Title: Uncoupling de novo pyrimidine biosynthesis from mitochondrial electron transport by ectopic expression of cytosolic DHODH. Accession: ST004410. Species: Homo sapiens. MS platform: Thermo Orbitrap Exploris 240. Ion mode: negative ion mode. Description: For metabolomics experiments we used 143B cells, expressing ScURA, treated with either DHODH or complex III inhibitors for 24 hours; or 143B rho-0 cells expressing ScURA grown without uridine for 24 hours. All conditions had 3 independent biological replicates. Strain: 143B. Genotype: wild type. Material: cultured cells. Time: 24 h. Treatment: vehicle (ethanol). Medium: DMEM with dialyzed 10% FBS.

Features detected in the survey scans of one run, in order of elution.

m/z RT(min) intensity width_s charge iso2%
676.999 7.18 1.3e5 20 1 69
642.995 7.18 1.3e5 18 - -
597.494 7.18 1.1e5 33 - -
106.923 7.18 1.1e5 11 - -
132.030 7.18 9.1e4 13 - -
731.001 7.18 8.0e4 6 - -
703.500 7.18 6.4e4 10 - -
114.990 7.18 6.0e4 25 - -
218.033 7.19 1.1e6 12 - -
785.003 7.19 3.3e5 12 - -
696.664 7.19 1.8e5 15 - -
355.984 7.19 1.7e5 18 - -
642.329 7.19 1.4e5 6 - -
496.993 7.19 1.4e5 4 - -
621.999 7.19 1.4e5 7 - -
353.987 7.19 1.2e5 10 - -
643.661 7.19 1.1e5 6 - -
553.324 7.19 1.1e5 12 - -
551.993 7.19 1.1e5 20 - -
500.987 7.19 9.3e4 9 - -
658.666 7.19 9.1e4 17 - -
195.976 7.21 8.6e5 17 - -
197.973 7.21 4.5e5 17 - -
838.006 7.21 3.3e5 29 - -
839.337 7.21 2.4e5 9 - -
836.674 7.21 2.4e5 7 - -
98.968 7.21 2.3e5 4 - -
356.982 7.21 2.1e5 12 - -
330.481 7.21 2.0e5 12 2 -
767.334 7.21 2.0e5 5 - -
461.990 7.21 1.8e5 4 - -
784.004 7.21 1.8e5 17 3 -
499.656 7.21 1.6e5 8 - -
463.987 7.21 1.5e5 7 - -
250.976 7.21 1.4e5 12 - -
837.507 7.21 1.3e5 9 - -
410.984 7.21 1.3e5 3 - -
782.007 7.21 1.3e5 9 3 -
838.505 7.21 1.2e5 14 - -
759.499 7.21 1.2e5 7 - -
108.920 7.21 1.1e5 9 - -
123.949 7.21 1.1e5 17 - -
497.659 7.21 1.1e5 26 - -
660.663 7.21 1.1e5 20 - -
78.959 7.21 1.0e5 5 - -
299.986 7.21 7.3e4 21 - -
381.486 7.21 6.5e4 7 - -
162.982 7.23 2.3e6 23 - -
140.976 7.23 1.0e6 17 - -
142.973 7.23 9.6e5 17 - -
168.989 7.23 9.0e5 23 - -
84.991 7.23 7.5e5 28 - -
87.973 7.23 6.1e5 18 - -
193.979 7.23 6.1e5 18 - -
89.970 7.23 4.5e5 17 - -
362.969 7.23 3.2e5 26 - -
144.970 7.23 3.0e5 17 - -
318.980 7.23 2.8e5 23 - -
836.009 7.23 2.7e5 18 - -
248.979 7.23 2.0e5 9 - -
464.986 7.23 2.0e5 7 - -
694.667 7.23 1.9e5 20 - -
303.980 7.23 1.9e5 10 - -
596.496 7.23 1.2e5 16 - -
199.970 7.23 1.1e5 21 - -
357.981 7.23 1.1e5 16 - -
280.983 7.23 1.1e5 7 - -
383.484 7.23 9.1e4 14 - -
819.007 7.23 9.1e4 14 - -
244.985 7.23 8.3e4 13 - -
91.967 7.23 7.3e4 11 - -
144.067 7.23 5.6e4 11 - -
319.241 7.24 2.4e6 21 1 30
291.210 7.24 1.9e6 26 1 36
164.839 7.24 1.1e6 5 - -
333.220 7.24 3.0e5 14 - -
695.998 7.24 3.0e5 12 - -
837.341 7.24 2.2e5 15 - -
307.186 7.24 1.3e5 15 - -
63.993 7.24 1.3e5 7 - -
307.205 7.24 1.3e5 30 - -
335.236 7.24 7.5e4 19 - -
162.842 7.26 2.3e6 4 - -
166.834 7.26 1.1e6 4 - -
118.993 7.26 1.1e6 9 - -
305.189 7.26 3.0e5 17 - -
103.004 7.26 2.9e5 18 - -
105.019 7.26 2.4e5 20 - -
293.049 7.26 1.3e5 6 - -
144.992 7.26 1.2e5 7 - -
128.035 7.27 1.9e6 24 1 -
154.028 7.27 1.2e6 4 - -
131.035 7.27 1.1e6 26 - -
219.034 7.27 1.0e6 7 - -
164.836 7.27 1.0e6 3 - -
136.892 7.27 1.0e6 6 - -
201.802 7.27 7.5e5 6 - -
94.925 7.27 6.5e5 8 - -
217.022 7.27 6.4e5 5 - -
165.837 7.27 6.4e5 6 - -
